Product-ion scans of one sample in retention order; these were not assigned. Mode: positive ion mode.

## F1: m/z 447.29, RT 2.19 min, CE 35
297.04 2
311.18 2
357.35 19
371.22 7
387.02 6
401.03 100
415.05 31
419.21 3
429.31 9
430.19 8
431.23 3
432.84 2
447.06 3

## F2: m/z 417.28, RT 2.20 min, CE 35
259.09 9
267.13 2
327.29 24
331.26 2
356.55 3
357.32 5
359.10 3
362.90 3
370.52 24
371.12 100
375.21 3
380.29 2
381.25 5
385.29 5
388.81 4
396.28 4
398.27 57
399.31 30
400.33 6

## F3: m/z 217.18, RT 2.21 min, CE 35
80.71 12
90.89 6
96.88 7
110.89 27
128.95 13
132.98 7
143.00 54
146.93 17
156.96 19
160.95 30
171.11 8
173.09 8
174.04 11
175.04 12
181.19 9
184.47 14
185.08 100
188.10 8
189.09 14
198.11 21
199.07 98
203.07 8

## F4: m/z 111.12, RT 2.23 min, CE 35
54.87 3
68.84 100
82.91 5
92.89 4
110.97 3

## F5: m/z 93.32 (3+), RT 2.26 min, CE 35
60.72 17
75.03 10
76.69 9
92.97 100
136.27 36

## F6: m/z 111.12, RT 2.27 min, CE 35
54.84 3
68.90 100
82.97 9

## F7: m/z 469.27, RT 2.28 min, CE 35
322.18 3
333.27 3
347.26 6
365.25 5
366.36 2
377.25 3
379.29 15
380.34 3
382.26 5
391.28 5
393.31 13
409.29 3
411.29 12
423.34 100
424.36 15
425.32 16
426.36 5
437.31 47
438.39 10
439.37 7
440.42 3
451.16 2

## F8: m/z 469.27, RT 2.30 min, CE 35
322.21 3
333.32 3
347.24 6
365.24 4
377.30 3
379.34 18
380.41 3
382.37 5
391.29 4
393.33 12
396.32 3
409.30 3
410.39 2
411.33 13
412.39 3
423.29 100
424.34 20
425.34 18
426.31 4
437.34 41
438.40 10
439.35 11

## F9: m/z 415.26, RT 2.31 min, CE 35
177.05 3
267.02 3
281.23 13
311.14 4
325.10 13
329.15 3
371.29 15
396.28 100
397.30 27
398.45 6

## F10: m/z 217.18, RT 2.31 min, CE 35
80.73 12
110.97 14
128.96 16
130.96 5
142.84 46
146.98 14
154.92 6
156.98 13
161.01 24
170.97 9
173.01 9
174.05 5
175.04 13
180.95 6
184.39 10
185.03 100
188.08 10
189.12 13
198.26 28
199.10 72
200.04 8
203.08 7

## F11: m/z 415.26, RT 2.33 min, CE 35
176.96 3
267.16 4
281.16 17
302.24 3
311.06 6
325.13 17
329.27 3
369.17 2
371.31 20
396.36 100
397.34 23
398.31 5

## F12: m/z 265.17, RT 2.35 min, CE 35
108.89 3
115.93 18
129.97 85
130.98 12
134.97 3
144.83 4
149.03 4
159.06 3
172.00 100
173.07 10
190.93 5
204.94 14
206.96 3
209.10 5
219.11 5
223.05 8
229.17 5
232.38 3
233.10 3
236.99 9
247.00 31
248.09 6

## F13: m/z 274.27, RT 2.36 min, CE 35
87.87 6
101.91 7
105.91 6
191.00 2
206.97 2
212.37 2
214.33 2
215.00 3
216.96 4
227.12 4
229.17 3
230.18 5
231.04 4
231.86 3
239.21 3
241.22 2
243.13 10
255.14 100
256.24 69
257.21 23

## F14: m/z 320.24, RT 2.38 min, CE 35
110.83 5
158.95 2
199.03 100
243.13 2
256.54 3
257.30 13
258.39 3
259.20 4
260.23 3
261.18 8
263.08 8
273.18 2
275.16 4
276.51 3
277.16 4
279.24 2
287.30 10
288.28 2
289.21 2
301.15 11
302.20 12
303.09 26

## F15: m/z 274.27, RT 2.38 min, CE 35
87.90 9
101.93 9
105.90 6
161.02 2
212.38 3
215.06 6
217.07 3
227.09 2
229.10 2
230.39 4
231.20 2
239.23 2
241.10 4
243.13 9
255.13 100
256.22 86
257.16 28

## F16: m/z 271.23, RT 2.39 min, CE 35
159.01 5
187.09 8
197.10 6
201.10 10
205.15 7
210.39 14
211.09 31
217.10 7
223.15 7
225.11 10
227.18 6
228.14 24
228.98 21
235.16 14
238.10 8
239.13 22
243.15 6
252.17 21
253.13 100
254.22 18
257.12 7
271.10 13

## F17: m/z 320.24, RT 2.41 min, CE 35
110.94 4
199.07 100
215.15 2
256.20 3
257.25 11
258.61 3
259.35 2
261.18 6
263.10 2
275.07 2
277.26 2
287.20 8
301.24 7
302.11 6
302.86 34

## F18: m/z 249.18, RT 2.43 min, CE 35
142.83 11
149.03 9
157.07 9
161.05 17
174.98 15
176.11 19
179.05 9
184.92 12
186.99 11
188.95 33
191.02 8
193.16 21
194.10 11
203.14 34
206.13 15
207.07 25
213.19 10
216.20 9
221.17 18
230.96 100
232.10 11
234.06 9

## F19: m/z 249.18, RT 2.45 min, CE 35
122.89 11
133.09 11
134.94 11
143.07 10
156.97 15
161.04 24
175.01 19
176.11 26
179.11 20
187.11 12
188.94 48
193.04 26
203.01 38
205.85 18
206.94 29
217.11 13
220.06 10
221.12 31
230.25 22
231.18 100
232.20 10
249.01 13

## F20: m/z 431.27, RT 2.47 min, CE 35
216.19 35
259.30 4
301.19 28
319.09 8
320.90 7
337.28 5
363.01 8
371.24 12
372.83 8
374.24 4
376.86 6
384.27 4
385.18 12
388.79 8
394.67 7
395.33 19
396.26 4
399.50 7
412.58 25
413.36 100
414.27 23
415.36 4

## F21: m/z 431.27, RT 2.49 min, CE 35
216.13 22
217.18 4
259.26 4
301.17 22
319.13 7
320.98 7
348.88 6
363.00 9
371.15 14
372.46 4
373.27 4
374.30 6
377.25 6
385.08 13
386.10 5
387.10 6
394.52 5
395.34 17
402.45 5
413.22 100
414.32 12
415.39 4

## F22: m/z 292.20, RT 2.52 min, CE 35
164.97 7
209.08 8
210.21 12
219.21 16
221.10 100
233.09 21
234.03 8
235.09 5
237.06 85
238.13 15
247.16 10
249.17 8
251.10 18
251.99 6
257.27 8
261.22 7
262.43 6
263.12 19
265.08 11
275.16 35
276.23 37
277.01 97

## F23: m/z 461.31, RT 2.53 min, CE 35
311.09 3
371.35 17
385.30 3
415.03 100
429.13 22
433.12 5
443.34 5

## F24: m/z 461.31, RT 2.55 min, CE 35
311.10 4
324.98 3
371.30 20
385.29 3
414.54 23
415.15 100
429.14 23
433.04 5
443.34 3

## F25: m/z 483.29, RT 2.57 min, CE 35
322.16 3
347.33 5
361.20 3
379.36 5
391.31 5
393.31 14
394.41 3
396.23 5
405.32 2
407.29 4
425.35 9
426.25 2
437.32 100
438.37 18
439.38 15
440.47 3
447.12 3
451.34 18
452.38 4
453.41 4
464.34 3

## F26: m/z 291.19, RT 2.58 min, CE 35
124.83 6
125.87 17
150.87 5
163.06 5
209.11 73
210.16 10
218.03 34
219.06 14
233.18 44
237.03 100
246.20 8
247.21 8
249.21 6
250.18 28
251.08 13
257.31 8
260.18 5
261.10 13
265.15 10
274.16 23
275.19 47
276.17 11

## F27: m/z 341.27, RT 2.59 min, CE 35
238.93 15
267.23 15
268.27 36
280.40 15
281.17 70
282.26 25
283.20 39
284.29 32
285.31 18
293.98 16
295.15 42
298.43 19
299.19 57
304.47 13
305.18 25
309.17 38
310.16 13
313.02 18
322.35 36
323.23 100
324.30 18
325.22 11

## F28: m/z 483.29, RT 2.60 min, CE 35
322.17 4
347.18 5
361.29 4
379.34 6
391.28 5
393.32 16
394.32 3
396.37 5
405.42 2
407.41 4
425.30 10
426.34 2
437.34 100
438.36 20
439.39 14
440.32 4
451.32 16
452.32 4
453.41 3
464.41 2

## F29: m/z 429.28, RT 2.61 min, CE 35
216.14 18
259.24 19
301.18 35
305.08 6
311.19 7
321.06 8
340.97 7
363.06 12
370.30 7
371.14 30
372.24 6
373.18 7
384.40 10
385.20 16
386.32 13
388.92 7
395.27 8
396.33 8
399.34 11
412.45 44
413.32 100
414.34 23

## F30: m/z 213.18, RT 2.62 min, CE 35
82.85 6
94.98 5
96.91 5
104.84 3
110.92 5
120.92 3
125.03 7
134.99 4
138.89 3
143.00 5
152.80 56
157.10 8
158.02 5
167.08 8
169.09 4
170.17 4
170.95 17
177.12 28
181.03 16
185.12 6
194.99 100
196.10 4

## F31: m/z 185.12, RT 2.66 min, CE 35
70.91 4
82.91 4
84.86 4
87.94 11
95.03 4
96.93 6
100.90 7
101.90 9
108.99 4
110.97 8
116.08 4
124.97 6
129.00 22
134.94 4
139.00 9
142.22 12
142.96 64
149.02 21
153.05 22
157.08 9
165.91 7
167.06 100

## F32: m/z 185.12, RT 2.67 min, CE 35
70.92 6
82.71 5
84.89 4
87.89 13
96.92 8
100.80 8
101.92 13
105.99 5
108.96 4
110.77 8
116.00 5
122.96 5
125.02 8
128.93 29
135.01 5
139.00 7
142.76 88
149.11 18
152.92 22
157.05 10
166.29 15
167.00 100

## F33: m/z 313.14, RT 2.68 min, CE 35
90.92 17
144.05 9
148.82 49
204.87 100
212.85 10
238.94 14
249.32 7
253.03 22
263.10 11
266.38 6
267.17 14
268.19 35
270.27 8
271.13 18
277.21 10
280.13 10
281.14 53
285.37 10
294.26 19
295.17 68
296.12 8
299.12 32

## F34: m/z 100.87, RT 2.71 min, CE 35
54.92 17
58.86 22
67.52 3
68.98 15
71.94 8
72.74 3
80.74 2
82.23 13
82.95 100
101.05 4

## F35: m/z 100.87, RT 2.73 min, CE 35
54.76 10
56.70 5
58.92 19
68.83 3
71.29 7
72.88 13
81.44 11
82.86 100
100.96 11

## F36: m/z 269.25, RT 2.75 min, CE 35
94.87 8
108.96 19
122.99 17
127.05 10
135.04 5
136.97 14
149.08 7
163.02 11
176.98 8
191.16 8
193.05 5
195.06 5
209.01 18
213.14 5
223.13 8
225.09 5
227.14 12
233.16 50
236.16 5
237.18 16
250.34 15
251.15 100

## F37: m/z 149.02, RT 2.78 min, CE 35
58.80 5
72.89 53
80.84 12
88.85 2
92.84 7
104.93 5
106.95 4
116.90 36
120.84 100
121.93 6
130.83 37
148.91 35

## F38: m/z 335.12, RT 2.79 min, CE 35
148.93 20
242.22 19
243.28 33
260.89 23
263.23 14
272.29 19
274.31 30
275.03 59
277.34 19
279.28 18
288.97 30
290.14 17
291.26 17
292.31 37
293.16 36
299.26 34
303.17 58
305.14 30
315.18 13
316.69 84
317.31 100
318.22 32

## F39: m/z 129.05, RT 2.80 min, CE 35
56.82 5
68.88 6
70.89 3
73.98 4
82.93 30
83.92 3
85.90 5
86.81 14
96.75 12
100.83 17
108.74 4
110.01 6
110.94 100
111.89 4
114.90 5
126.95 8
128.96 4

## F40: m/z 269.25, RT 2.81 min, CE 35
94.95 7
108.97 22
122.96 18
126.94 14
134.99 5
137.01 12
149.12 7
163.07 11
176.97 8
191.16 9
193.18 4
195.10 5
207.08 4
209.02 13
213.16 5
222.91 7
226.23 4
227.11 11
233.14 48
236.22 8
237.13 15
251.09 100

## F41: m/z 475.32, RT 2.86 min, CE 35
281.23 3
325.06 5
385.30 23
429.03 100
447.13 4
457.20 8

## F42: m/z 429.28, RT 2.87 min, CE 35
170.79 3
177.10 4
216.13 3
220.97 4
281.17 27
301.23 3
302.42 3
317.21 3
318.89 4
324.98 28
326.43 7
369.10 4
370.58 5
371.26 6
372.19 3
382.09 3
383.21 10
385.31 100
392.25 3
393.25 10
411.07 22
412.34 54

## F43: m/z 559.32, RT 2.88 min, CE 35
281.18 100
301.24 15
542.40 2

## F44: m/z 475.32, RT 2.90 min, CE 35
281.16 3
325.05 5
385.35 20
429.03 100
447.00 4
457.28 5

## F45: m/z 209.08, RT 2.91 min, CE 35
88.86 2
116.81 16
124.89 4
130.95 4
132.94 5
134.93 3
135.97 4
148.88 100
151.02 3
153.13 4
164.96 3
166.18 15
166.91 50
176.91 3
179.04 2
180.17 4
181.03 23
190.25 13
190.90 52
193.29 2
194.13 5
195.11 2

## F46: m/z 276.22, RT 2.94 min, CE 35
106.87 9
134.99 15
148.99 6
161.08 6
198.90 6
203.06 6
213.18 8
215.01 9
216.54 6
217.18 6
229.16 7
231.19 11
233.10 7
235.11 100
241.10 9
243.13 31
244.15 7
245.18 6
248.98 6
257.19 75
258.35 26
259.19 71

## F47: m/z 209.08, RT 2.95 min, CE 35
88.88 2
116.80 15
124.91 2
130.95 2
132.99 6
134.93 2
136.02 3
138.86 2
148.90 100
151.05 2
153.11 3
166.13 14
166.92 53
177.07 2
179.03 3
180.14 3
181.01 21
182.03 3
190.77 67
193.06 3
194.06 7
195.01 2

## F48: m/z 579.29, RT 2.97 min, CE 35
301.16 100

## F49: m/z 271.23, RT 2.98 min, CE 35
134.94 5
154.92 5
192.93 5
197.17 7
201.03 10
211.07 24
215.21 4
223.17 4
225.11 10
227.36 5
228.22 7
229.11 20
234.11 7
235.10 16
238.26 6
239.16 24
243.03 4
252.25 45
253.16 100
254.14 12
256.93 9
271.09 27

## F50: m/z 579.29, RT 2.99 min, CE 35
301.17 100

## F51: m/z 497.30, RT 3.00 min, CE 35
184.06 8
336.22 4
361.30 9
362.16 4
393.44 7
405.37 8
407.33 13
408.33 4
410.32 5
429.12 3
437.34 28
438.40 25
439.42 12
451.34 100
452.43 25
453.34 10
454.40 5
455.21 8
461.40 7
465.36 4
478.44 16
479.50 8

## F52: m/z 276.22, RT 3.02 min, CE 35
106.94 15
134.92 14
192.89 6
201.13 6
207.09 6
215.04 9
216.90 11
219.24 7
221.21 11
229.07 7
231.13 13
232.53 7
233.19 7
235.14 100
239.15 8
243.12 58
247.19 8
249.06 9
257.18 78
258.22 47
259.17 41
262.03 7

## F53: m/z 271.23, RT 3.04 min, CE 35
134.97 5
147.02 5
197.05 6
201.01 10
207.13 5
210.99 21
215.04 5
224.17 4
225.11 7
227.14 4
228.43 10
229.23 17
234.18 7
235.10 14
237.05 4
238.67 10
239.33 13
252.21 41
253.18 100
254.30 7
256.61 4
270.98 20

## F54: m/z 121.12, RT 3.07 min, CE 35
60.75 100
78.79 48
102.91 76

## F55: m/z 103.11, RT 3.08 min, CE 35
58.14 3
58.90 8
60.78 100
70.85 4
84.84 2
85.93 5
102.89 5

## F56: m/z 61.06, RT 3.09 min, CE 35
60.80 100

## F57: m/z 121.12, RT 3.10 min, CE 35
60.78 100
78.73 43
92.91 3
102.84 77

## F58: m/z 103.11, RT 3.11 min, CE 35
58.97 8
60.00 8
60.88 100
70.67 3
73.96 3

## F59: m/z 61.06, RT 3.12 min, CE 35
60.72 100

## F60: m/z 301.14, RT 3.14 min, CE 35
170.99 11
232.84 2
239.58 3
240.50 3
241.31 4
245.03 100
246.10 11
253.74 2
255.16 7
257.15 4
259.06 7
260.10 2
265.16 3
268.30 2
269.25 4
272.40 3
282.30 18
283.29 28
284.26 7

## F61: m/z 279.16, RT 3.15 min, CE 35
148.92 56
204.82 100
223.02 4
243.22 3
261.18 4

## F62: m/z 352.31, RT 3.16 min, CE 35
128.08 5
141.92 10
155.06 3
198.08 100
199.11 11
240.19 5
296.29 64
297.37 10

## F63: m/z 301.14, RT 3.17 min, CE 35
170.94 9
188.78 2
201.01 2
240.32 4
241.17 4
245.02 100
246.06 7
254.58 3
255.36 5
265.04 3
268.50 3
269.29 5
282.35 15
283.19 25
284.23 4
287.66 3

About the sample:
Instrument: Thermo LTQ XL
Run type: pooled QC
Run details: material: Blood (plasma); chromatography: Reversed phase; Agilent Pursuit 5 C18 (150 x 2.1mm, 5um)
Study: Development of Novel Pancreatic Cancer Diagnostic Biomarkers via Lipidomic Profiling - Untargeted metabolomics in mice plasma
